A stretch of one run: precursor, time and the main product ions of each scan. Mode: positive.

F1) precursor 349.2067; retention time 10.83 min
    (160.1354,70)
    (196.9786,85)
    (198.1253,76)
    (265.9725,91)
    (318.1694,100)
    (346.1500,74)
    (346.2389,70)
    (347.0947,83)
    (347.1650,54)
    (347.2059,67)

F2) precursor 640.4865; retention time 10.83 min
    (122.0949,24)
    (174.9405,30)
    (200.9502,24)
    (221.1100,25)
    (226.9460,23)
    (266.9600,25)
    (283.2620,100)
    (311.3006,31)
    (333.0193,28)
    (371.1811,27)
    (372.1590,25)
    (401.9575,26)
    (431.1539,24)
    (434.9387,27)
    (459.2733,24)
    (471.1145,29)
    (473.2072,28)
    (498.8866,26)
    (506.9413,34)
    (569.3093,46)
    (571.3541,28)
    (573.3488,31)
    (596.6324,24)
    (603.9113,27)
    (625.5496,24)
    (637.3738,48)
    (637.4207,26)
    (638.3742,27)

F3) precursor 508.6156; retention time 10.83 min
    (150.1470,16)
    (171.0634,17)
    (198.9861,13)
    (211.0947,14)
    (226.9540,34)
    (240.2706,17)
    (254.1387,13)
    (254.2838,13)
    (255.2878,23)
    (259.2877,14)
    (270.3193,16)
    (273.2982,13)
    (290.1430,16)
    (391.1595,12)
    (421.2169,12)
    (437.2345,14)
    (438.2507,13)
    (439.1528,14)
    (441.2980,100)
    (442.3019,15)
    (446.3335,13)
    (449.9183,16)
    (471.1009,15)
    (475.3046,13)
    (495.3771,14)
    (503.8993,17)
    (506.3643,13)
    (506.5670,23)

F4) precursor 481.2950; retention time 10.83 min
    (108.0907,5)
    (150.0251,6)
    (158.9604,7)
    (189.0803,4)
    (228.2384,4)
    (267.0901,5)
    (268.0894,4)
    (268.2914,3)
    (308.9693,4)
    (315.1501,5)
    (348.0184,5)
    (362.9271,4)
    (414.2581,5)
    (417.3419,4)
    (421.2455,3)
    (423.1549,4)
    (441.2971,100)
    (442.3028,33)
    (443.3027,3)
    (444.3137,4)
    (445.1099,3)
    (460.4724,5)
    (474.3203,6)
    (478.2331,4)
    (478.3114,4)
    (479.2766,10)
    (479.3216,3)
    (479.5220,5)

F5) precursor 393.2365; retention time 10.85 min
    (158.9602,65)
    (159.9603,73)
    (174.9377,75)
    (189.0911,78)
    (200.0962,64)
    (226.9653,93)
    (227.9507,100)
    (281.1500,65)
    (304.2478,64)
    (390.2500,73)
    (391.1553,64)
    (391.1934,85)
    (391.2401,75)
    (391.2852,78)

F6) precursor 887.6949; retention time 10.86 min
    (226.9488,7)
    (231.0033,7)
    (253.0705,8)
    (268.9663,7)
    (283.9228,7)
    (294.9519,14)
    (325.0277,7)
    (379.9340,7)
    (394.9702,7)
    (407.2124,7)
    (437.1947,9)
    (454.4941,7)
    (455.3121,100)
    (455.3877,7)
    (456.3118,42)
    (457.3159,24)
    (457.3814,8)
    (458.3182,7)
    (459.3412,8)
    (470.3115,10)
    (473.2890,8)
    (480.5505,7)
    (498.9084,7)
    (521.2157,8)
    (525.8644,7)
    (533.2526,10)
    (615.5114,8)
    (650.8640,7)

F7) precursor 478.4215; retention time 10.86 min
    (141.1589,10)
    (142.9400,12)
    (149.0208,17)
    (176.0238,8)
    (242.2764,9)
    (254.2939,11)
    (265.9593,8)
    (266.0924,10)
    (293.1740,8)
    (309.0390,12)
    (311.3205,11)
    (315.1522,11)
    (325.0241,10)
    (343.2201,11)
    (372.1625,8)
    (412.1584,10)
    (413.2944,8)
    (419.2910,8)
    (439.2900,10)
    (441.2963,100)
    (456.4542,11)
    (459.2900,9)
    (475.2967,21)
    (475.3322,9)
    (475.7902,10)
    (476.3068,9)
    (476.4849,8)
    (476.8107,10)

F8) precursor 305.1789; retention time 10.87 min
    (149.0198,75)
    (212.2320,86)
    (236.9351,82)
    (238.9087,100)
    (262.8721,64)
    (303.1065,77)
    (303.1382,70)

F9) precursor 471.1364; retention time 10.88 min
    (116.0511,26)
    (124.8586,15)
    (128.1463,21)
    (129.9865,16)
    (155.0703,21)
    (172.1158,100)
    (189.1319,14)
    (197.9876,14)
    (200.9498,18)
    (210.9930,19)
    (226.9488,16)
    (265.9598,16)
    (268.0302,17)
    (270.9833,17)
    (271.0226,18)
    (326.3129,15)
    (362.9263,18)
    (365.1055,16)
    (401.3146,20)
    (425.2975,18)
    (427.2831,17)
    (429.3080,31)
    (449.8371,18)
    (467.8237,20)
    (468.1896,20)
    (469.2524,39)
    (469.2918,35)
    (469.3806,69)

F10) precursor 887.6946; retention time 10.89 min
    (150.1271,5)
    (158.9608,7)
    (171.0067,5)
    (201.0993,4)
    (226.9507,9)
    (242.9177,6)
    (257.0777,4)
    (315.1529,10)
    (327.1906,5)
    (344.1271,4)
    (362.9303,11)
    (441.2928,8)
    (454.4916,4)
    (455.2325,4)
    (455.3108,100)
    (456.3150,34)
    (457.2651,5)
    (469.9144,4)
    (481.2263,4)
    (498.8811,8)
    (503.9831,4)
    (520.2161,4)
    (606.2839,5)
    (607.2895,8)
    (609.3599,4)
    (647.5726,5)
    (753.5670,5)
    (816.5126,5)

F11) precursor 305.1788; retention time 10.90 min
    (132.9849,26)
    (149.0211,31)
    (168.9756,29)
    (196.9814,42)
    (198.9721,24)
    (212.2382,28)
    (216.9048,26)
    (219.9841,22)
    (245.1189,25)
    (247.1294,28)
    (260.8954,29)
    (270.0380,29)
    (302.1310,25)
    (303.1053,100)
    (303.1483,29)
    (303.1886,17)

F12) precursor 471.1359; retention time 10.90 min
    (116.0525,21)
    (117.0513,23)
    (129.9862,22)
    (130.9892,20)
    (135.0073,23)
    (155.0805,21)
    (172.1158,100)
    (173.1252,30)
    (176.9756,20)
    (184.8846,23)
    (187.1780,25)
    (226.9532,45)
    (243.9411,22)
    (265.9615,57)
    (286.0242,30)
    (288.0322,20)
    (301.1357,23)
    (309.1372,21)
    (311.9249,23)
    (329.1667,23)
    (334.9721,20)
    (346.1352,22)
    (395.1525,22)
    (424.3591,24)
    (427.2924,29)
    (454.2847,29)
    (468.7935,24)
    (469.3849,38)

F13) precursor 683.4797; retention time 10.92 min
    (132.9874,32)
    (155.0634,31)
    (158.9613,87)
    (174.9987,29)
    (212.1139,26)
    (218.8938,24)
    (220.1793,25)
    (226.9498,100)
    (251.1596,25)
    (253.0648,28)
    (265.9567,26)
    (297.2880,29)
    (311.2968,34)
    (339.2180,26)
    (371.1660,27)
    (372.1673,31)
    (392.8780,31)
    (395.2402,29)
    (397.2246,25)
    (442.3285,26)
    (448.8897,32)
    (455.3203,25)
    (495.2761,33)
    (503.3017,27)
    (517.4622,26)
    (526.2400,29)
    (641.5682,25)
    (680.9340,31)

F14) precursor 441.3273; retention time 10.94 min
    (139.1475,8)
    (184.1038,6)
    (226.9539,6)
    (235.1354,7)
    (238.9051,7)
    (239.1527,6)
    (265.9600,6)
    (271.0794,6)
    (284.2925,6)
    (285.2966,6)
    (311.3038,7)
    (315.1581,16)
    (316.1582,9)
    (335.7198,6)
    (357.1508,6)
    (371.1593,18)
    (372.1712,7)
    (389.2224,6)
    (399.2693,6)
    (426.3340,6)
    (438.2384,18)
    (438.2950,6)
    (438.3700,6)
    (438.5027,100)
    (439.2033,6)
    (439.3427,11)
    (439.5055,90)
    (439.7960,8)

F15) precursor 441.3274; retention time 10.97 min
    (127.1147,7)
    (128.9543,8)
    (234.9916,8)
    (265.9629,7)
    (275.1039,7)
    (301.9754,7)
    (315.1567,7)
    (340.2078,8)
    (349.1740,9)
    (353.9385,7)
    (371.1619,28)
    (371.3879,7)
    (382.9620,7)
    (383.2307,7)
    (390.3297,9)
    (399.1936,7)
    (399.2440,9)
    (409.7305,7)
    (430.9144,7)
    (438.2370,17)
    (438.3051,8)
    (438.5045,100)
    (439.1779,7)
    (439.2388,13)
    (439.2833,7)
    (439.4061,10)
    (439.5041,98)
    (439.7705,8)

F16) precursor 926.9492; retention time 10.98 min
    (158.9630,7)
    (226.9519,29)
    (243.9410,9)
    (264.9221,7)
    (311.9250,5)
    (327.9225,7)
    (379.9134,6)
    (463.2137,5)
    (474.9218,5)
    (494.5655,100)
    (495.5708,32)
    (496.5732,10)
    (508.5748,12)
    (510.5580,8)
    (517.0814,6)
    (540.9017,6)
    (542.1011,7)
    (651.8813,8)
    (740.3696,6)
    (787.8552,6)
    (855.8258,6)
    (858.8822,5)
    (888.8519,5)
    (889.6649,5)
    (922.0139,8)
    (923.0103,9)
    (923.6546,8)
    (924.6694,6)

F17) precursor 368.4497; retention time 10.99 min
    (144.1393,75)
    (152.1113,66)
    (165.0821,75)
    (184.8819,98)
    (187.0582,70)
    (189.0201,77)
    (232.9769,85)
    (252.8793,72)
    (258.1002,77)
    (279.1319,85)
    (300.9738,74)
    (301.0839,83)
    (301.2255,68)
    (321.3148,83)
    (324.3292,64)
    (325.0244,100)
    (327.3677,87)
    (355.1486,77)
    (366.1070,70)
    (366.1380,70)

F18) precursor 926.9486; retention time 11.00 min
    (158.9654,9)
    (226.9516,35)
    (243.9396,11)
    (259.9064,7)
    (265.9595,11)
    (283.2629,6)
    (343.7071,8)
    (348.9397,6)
    (420.2413,7)
    (423.2695,6)
    (436.9621,7)
    (490.4203,6)
    (493.7397,6)
    (494.5644,100)
    (495.5655,35)
    (495.6678,8)
    (501.2672,6)
    (508.3985,6)
    (510.2981,8)
    (515.8693,6)
    (566.8823,11)
    (587.1100,6)
    (674.8969,6)
    (676.8834,9)
    (704.9202,7)
    (921.9916,8)
    (923.0206,9)
    (924.0204,11)

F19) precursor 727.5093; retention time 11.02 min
    (133.0975,33)
    (135.0098,36)
    (136.0082,44)
    (181.9527,34)
    (193.0661,35)
    (226.9520,97)
    (252.8790,100)
    (261.1079,37)
    (299.2364,46)
    (309.1725,43)
    (311.1912,43)
    (313.3080,34)
    (325.2293,53)
    (333.1976,41)
    (338.1485,37)
    (344.2463,47)
    (385.1930,36)
    (388.8454,49)
    (395.8692,35)
    (481.2471,40)
    (494.5675,46)
    (521.8621,36)
    (532.8381,36)
    (547.4054,36)
    (618.6268,34)
    (669.5784,45)
    (685.4373,88)
    (686.4485,35)

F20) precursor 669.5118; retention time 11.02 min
    (136.1104,20)
    (150.1252,19)
    (158.9643,25)
    (226.9526,66)
    (239.0892,19)
    (242.9340,20)
    (243.9559,19)
    (255.9344,26)
    (265.9572,23)
    (283.2661,59)
    (294.9365,34)
    (309.2824,55)
    (311.2962,39)
    (312.3040,35)
    (313.3150,19)
    (362.9286,29)
    (446.8933,20)
    (464.8889,23)
    (473.1687,22)
    (602.7632,21)
    (634.9720,22)
    (643.0909,25)
    (665.4391,19)
    (666.6387,24)
    (667.1297,28)
    (667.4058,100)
    (667.5350,29)
    (667.6465,30)

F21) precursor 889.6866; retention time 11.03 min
    (122.1038,8)
    (158.9731,10)
    (226.9498,24)
    (247.1359,10)
    (265.9624,8)
    (269.1660,8)
    (294.9319,8)
    (372.9468,9)
    (430.9171,14)
    (441.2999,14)
    (442.3093,8)
    (455.3119,100)
    (456.3138,16)
    (457.2725,11)
    (458.2835,9)
    (469.3261,8)
    (487.2663,8)
    (533.2518,10)
    (577.9375,9)
    (586.5852,8)
    (609.2847,10)
    (709.4424,8)
    (752.0353,11)
    (752.8814,9)
    (885.5785,15)
    (887.5564,11)
    (887.6340,8)
    (888.0935,8)

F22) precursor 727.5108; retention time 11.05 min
    (111.0422,33)
    (150.9772,44)
    (226.9469,100)
    (252.8746,60)
    (265.9629,57)
    (289.1339,36)
    (298.9849,32)
    (362.9234,36)
    (431.2119,34)
    (431.9973,44)
    (439.8663,42)
    (455.2948,33)
    (524.8154,37)
    (529.0275,40)
    (573.2393,32)
    (596.0251,34)
    (629.4128,34)
    (659.5952,48)
    (660.1216,35)
    (682.8712,35)
    (685.4363,73)
    (686.4487,71)
    (687.4514,57)
    (723.4844,36)
    (724.5152,37)
    (725.4847,33)
    (725.5433,35)
    (725.6404,37)

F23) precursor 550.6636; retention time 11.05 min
    (122.0971,65)
    (130.1633,76)
    (232.0421,52)
    (236.1461,65)
    (243.9431,56)
    (254.2847,59)
    (257.1421,53)
    (263.1664,56)
    (273.1469,52)
    (282.3126,68)
    (284.9064,61)
    (296.3379,56)
    (298.3432,64)
    (364.1678,60)
    (368.0591,52)
    (375.3174,55)
    (394.0102,52)
    (411.0003,56)
    (413.1290,59)
    (419.3159,57)
    (455.4986,52)
    (477.2633,53)
    (478.8426,69)
    (481.2627,100)
    (482.2612,79)
    (511.2697,57)
    (547.8566,69)
    (548.4343,96)

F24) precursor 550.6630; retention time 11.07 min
    (130.1592,93)
    (131.1623,40)
    (134.1025,40)
    (166.0832,43)
    (194.0043,40)
    (196.1332,54)
    (199.0927,42)
    (205.0441,51)
    (214.1558,55)
    (215.0916,48)
    (226.2286,42)
    (226.9472,51)
    (243.9414,51)
    (282.3148,40)
    (296.3324,41)
    (366.1031,46)
    (381.2464,42)
    (430.0100,63)
    (441.2862,44)
    (469.3149,45)
    (479.5698,44)
    (481.2609,64)
    (482.5201,100)
    (485.7953,54)
    (503.2338,42)
    (506.4753,73)
    (547.5211,53)
    (547.5909,42)

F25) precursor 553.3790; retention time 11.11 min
    (129.9872,9)
    (200.9555,7)
    (226.9501,10)
    (254.2856,6)
    (255.2878,6)
    (265.9575,11)
    (298.2861,6)
    (352.8997,8)
    (353.8965,6)
    (379.9181,6)
    (385.1522,7)
    (441.2123,12)
    (441.2937,6)
    (442.2283,6)
    (464.5264,8)
    (483.2889,6)
    (486.8915,6)
    (497.2768,100)
    (498.2800,25)
    (516.2977,6)
    (541.3495,6)
    (543.8896,8)
    (550.6265,29)
    (551.0552,8)
    (551.3549,44)
    (551.6261,25)
    (551.8262,9)
    (553.3871,7)

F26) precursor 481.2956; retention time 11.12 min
    (141.1635,9)
    (156.9443,9)
    (209.1127,9)
    (226.9500,9)
    (243.1255,10)
    (256.0705,7)
    (256.2998,8)
    (278.0951,7)
    (293.1737,7)
    (307.2049,7)
    (312.0849,16)
    (313.0849,7)
    (371.2452,7)
    (390.1833,7)
    (393.1921,8)
    (411.2576,7)
    (411.7379,7)
    (414.2209,8)
    (414.2776,8)
    (435.3259,8)
    (441.2957,100)
    (442.3011,18)
    (443.2982,13)
    (459.3364,10)
    (463.2598,8)
    (478.2766,20)
    (478.5075,7)
    (479.3337,7)

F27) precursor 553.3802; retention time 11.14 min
    (111.0419,5)
    (122.0947,10)
    (124.0971,6)
    (147.1022,5)
    (214.1205,6)
    (226.9599,6)
    (263.2013,5)
    (296.3304,5)
    (307.1490,5)
    (349.1992,7)
    (376.2771,9)
    (442.2139,7)
    (464.5156,5)
    (478.2756,5)
    (485.2858,5)
    (485.3165,7)
    (493.5464,5)
    (497.2773,100)
    (498.2808,22)
    (507.4736,5)
    (508.5338,6)
    (550.3314,5)
    (550.6273,23)
    (551.0412,7)
    (551.3535,45)
    (551.6269,27)
    (551.7187,6)
    (553.3853,5)

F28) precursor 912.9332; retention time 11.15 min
    (129.9865,10)
    (200.9498,12)
    (226.9506,19)
    (233.0247,9)
    (243.9360,12)
    (364.9421,9)
    (368.2874,9)
    (371.1594,9)
    (441.2979,9)
    (463.2084,10)
    (469.3318,9)
    (494.5667,100)
    (495.5682,62)
    (496.5699,14)
    (499.3746,10)
    (518.2302,11)
    (524.6188,9)
    (540.2423,10)
    (560.4984,10)
    (566.8764,9)
    (624.8319,10)
    (760.8004,9)
    (775.8804,9)
    (847.3327,9)
    (857.4055,10)
    (909.6468,15)
    (910.6498,14)
    (910.8760,9)

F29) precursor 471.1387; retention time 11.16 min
    (116.0521,13)
    (123.1212,8)
    (129.9839,11)
    (132.9683,8)
    (158.0603,7)
    (172.1147,33)
    (173.1180,13)
    (199.1819,7)
    (226.9512,6)
    (252.8735,6)
    (252.9653,6)
    (265.9603,22)
    (273.0471,6)
    (284.0191,6)
    (286.0403,12)
    (296.0182,9)
    (296.3298,6)
    (337.1486,9)
    (339.1831,7)
    (383.1278,7)
    (399.2198,6)
    (445.2604,6)
    (468.2662,6)
    (468.3028,7)
    (468.4902,7)
    (469.2639,10)
    (469.3292,100)
    (469.3865,15)

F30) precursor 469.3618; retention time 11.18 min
    (116.0533,31)
    (123.0897,32)
    (127.1450,38)
    (158.9627,39)
    (172.1151,100)
    (226.9494,34)
    (247.0584,31)
    (249.1427,33)
    (265.9631,86)
    (266.9771,77)
    (268.0236,36)
    (283.1766,38)
    (286.0348,80)
    (300.1979,31)
    (342.9924,33)
    (401.9339,36)
    (425.3356,47)
    (427.2813,38)
    (428.2753,33)
    (429.9650,37)
    (454.3315,40)
    (466.3156,61)
    (466.5420,32)
    (467.1880,62)
    (467.2783,45)
    (467.3521,49)
    (467.3847,42)
    (467.5309,34)

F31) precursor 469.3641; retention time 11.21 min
    (116.0494,28)
    (128.1432,14)
    (129.9858,18)
    (132.9856,15)
    (172.1133,100)
    (173.1166,22)
    (199.0033,14)
    (209.9776,14)
    (226.9544,25)
    (265.9611,67)
    (272.3088,15)
    (300.9731,14)
    (302.2276,15)
    (310.3101,14)
    (390.3444,14)
    (401.2627,23)
    (406.8104,15)
    (427.2766,28)
    (428.8874,14)
    (441.1429,14)
    (456.5212,16)
    (466.3125,13)
    (466.5247,28)
    (466.8116,13)
    (467.2502,14)
    (467.3748,20)
    (467.5375,32)
    (467.8127,19)

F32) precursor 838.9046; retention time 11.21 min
    (90.9766,11)
    (158.9630,34)
    (226.9512,100)
    (243.9460,10)
    (283.2762,11)
    (294.9448,10)
    (362.9263,17)
    (367.2875,17)
    (381.1252,11)
    (403.2502,10)
    (419.8976,11)
    (420.8850,10)
    (426.1184,10)
    (430.9180,32)
    (442.2972,10)
    (501.8984,10)
    (563.3748,11)
    (563.8519,11)
    (566.8847,29)
    (603.5615,10)
    (634.8770,37)
    (689.3937,12)
    (702.8604,25)
    (704.6814,10)
    (711.1193,11)
    (713.4774,10)
    (771.4786,11)
    (772.4740,10)

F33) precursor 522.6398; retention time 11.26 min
    (111.1160,42)
    (122.0931,35)
    (158.9655,34)
    (226.2582,38)
    (236.9841,36)
    (240.2732,42)
    (252.2698,37)
    (252.8809,37)
    (270.3172,38)
    (317.9094,37)
    (330.8391,45)
    (345.1718,46)
    (357.1749,34)
    (388.8469,36)
    (389.0314,38)
    (438.2085,42)
    (455.3105,100)
    (464.5151,59)
    (480.5087,97)
    (481.5119,38)
    (485.2994,42)
    (506.4141,82)
    (519.3630,38)
    (519.8687,36)
    (520.3079,44)
    (520.5757,35)
    (520.8104,39)
    (520.8622,38)

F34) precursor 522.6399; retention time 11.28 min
    (106.0649,22)
    (122.0973,21)
    (177.1237,27)
    (182.8983,24)
    (184.8843,22)
    (185.1685,21)
    (226.1203,26)
    (258.1664,21)
    (268.2969,22)
    (270.3150,25)
    (285.2848,21)
    (305.1567,21)
    (316.8311,21)
    (317.2032,23)
    (318.1501,25)
    (320.8694,23)
    (388.8506,34)
    (405.8301,24)
    (437.2213,25)
    (453.2220,30)
    (455.3142,41)
    (457.2852,20)
    (480.5099,100)
    (481.5255,26)
    (503.4044,24)
    (519.3423,21)
    (519.8322,26)
    (520.5791,31)

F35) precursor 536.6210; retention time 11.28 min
    (129.9864,36)
    (177.1052,21)
    (226.9492,44)
    (228.9628,21)
    (232.9802,21)
    (248.1149,28)
    (254.2879,26)
    (258.2751,17)
    (265.9590,46)
    (270.9828,21)
    (271.3236,32)
    (282.3135,17)
    (284.2929,100)
    (371.1595,17)
    (387.9563,17)
    (403.2287,22)
    (409.4580,17)
    (419.2276,19)
    (426.2031,19)
    (450.5148,21)
    (469.3288,50)
    (470.3251,21)
    (482.5562,17)
    (521.5259,19)
    (533.3693,24)
    (533.5411,21)
    (534.5781,21)
    (534.8290,19)

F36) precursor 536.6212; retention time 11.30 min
    (102.0959,21)
    (205.1940,17)
    (218.9157,19)
    (226.9504,41)
    (254.2797,18)
    (264.9202,19)
    (265.9657,100)
    (266.9646,17)
    (284.2904,59)
    (289.7850,17)
    (310.3430,19)
    (312.9530,21)
    (326.3289,16)
    (336.9304,27)
    (355.1905,16)
    (380.4120,17)
    (401.2638,19)
    (401.9358,26)
    (456.3157,18)
    (469.3263,41)
    (471.3126,18)
    (478.5241,17)
    (492.5452,31)
    (508.1060,21)
    (520.3932,17)
    (533.3651,48)
    (534.3331,21)
    (534.5690,44)

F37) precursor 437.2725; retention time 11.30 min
    (129.9888,52)
    (172.1167,59)
    (222.9113,45)
    (232.9789,50)
    (300.9918,52)
    (320.8595,41)
    (326.2067,55)
    (330.2159,55)
    (369.2363,49)
    (371.0394,45)
    (371.1606,100)
    (399.2017,46)
    (435.2250,44)
    (435.2861,57)
    (435.3688,52)

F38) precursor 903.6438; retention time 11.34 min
    (158.9646,16)
    (198.9647,10)
    (226.9545,100)
    (228.9522,8)
    (243.9505,9)
    (283.2664,11)
    (311.2961,9)
    (324.2282,9)
    (351.1729,9)
    (362.9249,12)
    (430.9159,10)
    (437.2440,9)
    (455.2673,11)
    (455.3140,23)
    (469.3329,9)
    (495.4676,8)
    (495.5673,9)
    (506.3654,10)
    (546.1639,8)
    (557.2643,8)
    (566.2961,9)
    (566.8813,12)
    (634.8748,15)
    (662.3015,9)
    (702.8587,13)
    (770.8496,14)
    (810.8019,11)
    (901.5944,16)

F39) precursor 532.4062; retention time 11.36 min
    (132.9863,46)
    (135.0097,53)
    (158.9622,59)
    (213.1647,51)
    (226.9500,100)
    (227.9504,46)
    (230.9374,49)
    (285.2959,52)
    (294.9391,48)
    (301.2044,54)
    (319.3306,48)
    (333.1565,52)
    (371.1642,56)
    (379.9097,47)
    (395.9662,56)
    (407.1307,48)
    (423.2663,52)
    (463.8794,47)
    (464.2523,60)
    (466.2524,48)
    (483.3745,54)
    (496.3533,53)
    (503.4316,47)
    (529.3101,53)
    (529.3899,71)
    (529.8128,89)
    (530.3906,88)
    (530.5516,59)

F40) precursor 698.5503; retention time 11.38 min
    (145.1026,14)
    (158.9624,32)
    (173.1538,12)
    (226.9514,100)
    (243.9508,14)
    (252.8811,19)
    (262.1860,16)
    (294.9390,32)
    (308.9372,16)
    (311.2899,57)
    (312.3026,15)
    (320.8602,12)
    (323.0358,13)
    (362.9265,35)
    (430.9153,56)
    (447.9072,14)
    (464.8871,13)
    (469.3512,13)
    (528.2369,12)
    (566.8851,40)
    (634.8783,16)
    (661.5379,15)
    (695.5115,32)
    (695.6537,13)
    (696.0375,15)
    (696.4193,21)
    (696.5336,23)
    (696.6562,18)

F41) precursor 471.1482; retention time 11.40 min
    (115.9617,15)
    (116.0507,33)
    (151.1276,14)
    (153.0761,22)
    (166.0870,16)
    (172.1166,59)
    (174.1140,18)
    (188.1057,19)
    (189.0128,15)
    (222.1800,16)
    (226.9516,23)
    (236.0455,19)
    (265.9610,16)
    (268.0178,12)
    (268.8458,14)
    (282.3091,15)
    (290.0919,13)
    (308.0531,26)
    (320.8642,14)
    (336.9299,13)
    (383.1707,13)
    (405.1296,14)
    (429.2409,14)
    (455.3177,13)
    (468.5161,13)
    (469.0968,15)
    (469.3276,100)
    (469.3761,57)

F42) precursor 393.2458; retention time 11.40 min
    (121.0914,66)
    (158.9632,100)
    (223.0113,40)
    (226.9547,47)
    (229.0332,44)
    (322.1459,43)
    (327.2230,41)
    (327.9793,48)
    (334.3343,40)
    (390.2651,42)
    (391.1855,57)

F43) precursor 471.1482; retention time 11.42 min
    (116.0528,24)
    (128.1480,15)
    (128.1638,11)
    (129.9882,12)
    (133.9795,12)
    (135.0065,10)
    (172.1139,78)
    (184.8914,13)
    (199.1667,14)
    (200.9539,14)
    (212.0245,11)
    (226.9521,21)
    (234.0718,12)
    (254.2849,12)
    (265.9616,20)
    (266.9667,10)
    (286.0427,12)
    (315.1663,16)
    (338.1438,12)
    (341.2171,11)
    (383.1904,11)
    (385.1796,11)
    (388.2121,11)
    (428.2852,12)
    (468.2869,20)
    (469.3243,100)
    (469.3851,42)
    (469.5196,11)

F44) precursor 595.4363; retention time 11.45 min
    (150.1258,50)
    (158.9642,38)
    (200.9540,43)
    (201.0782,49)
    (214.1189,50)
    (226.2683,42)
    (226.9496,42)
    (227.1252,41)
    (252.8718,42)
    (254.2882,40)
    (254.8724,41)
    (268.2917,39)
    (282.3160,44)
    (343.1350,40)
    (363.1613,50)
    (412.2260,39)
    (455.3224,39)
    (457.8438,42)
    (458.8413,46)
    (495.5605,41)
    (506.5614,38)
    (510.6775,42)
    (525.2841,100)
    (527.8898,39)
    (551.8519,44)
    (558.5667,38)
    (593.3250,42)
    (593.6052,39)

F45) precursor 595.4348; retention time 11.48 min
    (149.0113,35)
    (206.1999,34)
    (226.9491,61)
    (227.9527,35)
    (243.1163,33)
    (259.9090,32)
    (282.3116,32)
    (285.2950,34)
    (288.7404,35)
    (296.3195,69)
    (327.2112,36)
    (341.3556,35)
    (352.1416,38)
    (375.8972,34)
    (388.8736,32)
    (425.3156,34)
    (456.8480,35)
    (458.8644,79)
    (492.5457,100)
    (525.2899,83)
    (547.2689,33)
    (548.3029,37)
    (558.5623,49)
    (559.5567,32)
    (563.8577,37)
    (591.2866,32)
    (593.4174,35)
    (593.5241,35)

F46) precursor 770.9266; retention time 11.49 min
    (158.9617,39)
    (172.1232,14)
    (197.1152,10)
    (226.9496,100)
    (235.1524,10)
    (244.9497,10)
    (272.9579,10)
    (362.9296,19)
    (366.9075,10)
    (392.9366,11)
    (408.8929,11)
    (410.8589,10)
    (429.3003,10)
    (430.9125,29)
    (439.9198,12)
    (442.3522,10)
    (460.3283,10)
    (498.9010,25)
    (519.5212,10)
    (566.8853,25)
    (634.8748,19)
    (635.8733,10)
    (677.4432,11)
    (701.6878,10)
    (733.4710,10)
    (750.5340,10)
    (767.4844,10)
    (767.6664,16)

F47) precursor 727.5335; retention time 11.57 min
    (150.1277,45)
    (151.1388,32)
    (199.1035,30)
    (214.0910,29)
    (226.9467,47)
    (227.9549,32)
    (248.2179,36)
    (283.1136,29)
    (286.9905,30)
    (300.9627,30)
    (302.9801,30)
    (349.2747,32)
    (422.8800,34)
    (456.2025,35)
    (462.7712,34)
    (463.2808,31)
    (596.0067,38)
    (657.8741,29)
    (658.3846,29)
    (660.8055,36)
    (685.4319,100)
    (687.4377,30)
    (690.4368,30)
    (723.4755,57)
    (724.7607,43)
    (725.4398,50)
    (725.5293,37)
    (725.6127,59)

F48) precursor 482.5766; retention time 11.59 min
    (128.1086,7)
    (133.0839,8)
    (140.0795,11)
    (140.1445,9)
    (226.2500,8)
    (226.9492,17)
    (228.2401,9)
    (240.2701,8)
    (242.2883,8)
    (243.9484,11)
    (254.2838,18)
    (258.2723,12)
    (265.1015,10)
    (273.0328,9)
    (281.9358,8)
    (298.1740,11)
    (314.0941,8)
    (324.1178,8)
    (412.9862,8)
    (418.7403,10)
    (441.2984,40)
    (442.3000,36)
    (463.3101,10)
    (464.5219,10)
    (465.5219,12)
    (479.2278,12)
    (479.3367,11)
    (480.5092,100)

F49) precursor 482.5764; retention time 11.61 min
    (107.9673,12)
    (164.9183,13)
    (165.0154,20)
    (172.0309,13)
    (172.1301,20)
    (210.1118,15)
    (229.0042,13)
    (240.2629,16)
    (242.2812,14)
    (254.9654,13)
    (256.2587,22)
    (258.2881,20)
    (268.3023,14)
    (283.3174,14)
    (296.3282,13)
    (310.3445,26)
    (312.3367,14)
    (313.0792,14)
    (313.3398,18)
    (342.2625,14)
    (417.1658,13)
    (425.2108,14)
    (441.2946,93)
    (442.2905,47)
    (443.3021,14)
    (464.5258,26)
    (465.5150,16)
    (480.5136,100)

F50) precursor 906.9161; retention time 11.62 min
    (123.0868,10)
    (158.9604,16)
    (187.0739,10)
    (195.1000,10)
    (226.9501,100)
    (227.9522,10)
    (265.9627,10)
    (284.9844,13)
    (293.0081,13)
    (311.2836,10)
    (355.0771,10)
    (359.0364,10)
    (362.9222,25)
    (377.1965,10)
    (430.9152,11)
    (494.5658,38)
    (498.8987,14)
    (515.9158,12)
    (521.4764,10)
    (566.8831,18)
    (601.2003,10)
    (634.8755,31)
    (702.8619,29)
    (770.8430,15)
    (838.8373,33)
    (903.5514,53)
    (904.0270,14)
    (904.5696,15)

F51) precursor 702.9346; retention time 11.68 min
    (136.1077,8)
    (149.0222,8)
    (158.9642,21)
    (165.1402,8)
    (226.9516,87)
    (228.9570,14)
    (243.9404,16)
    (252.8815,9)
    (265.9619,9)
    (279.1886,8)
    (283.2061,10)
    (343.1346,8)
    (362.9256,42)
    (401.9315,10)
    (429.0054,8)
    (430.9125,100)
    (431.9252,10)
    (432.8470,8)
    (447.9065,11)
    (453.1795,8)
    (498.9065,22)
    (566.8887,20)
    (568.8961,10)
    (634.8671,10)
    (634.9141,11)
    (699.4869,21)
    (699.8616,8)
    (701.0043,9)

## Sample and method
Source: Cyanobacteria
Acquired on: maXis
Preparation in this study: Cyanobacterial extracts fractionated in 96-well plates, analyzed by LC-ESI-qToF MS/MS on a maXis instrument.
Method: LC-ESI-qToF MS/MS, maXis
Project: Cyanobacteria
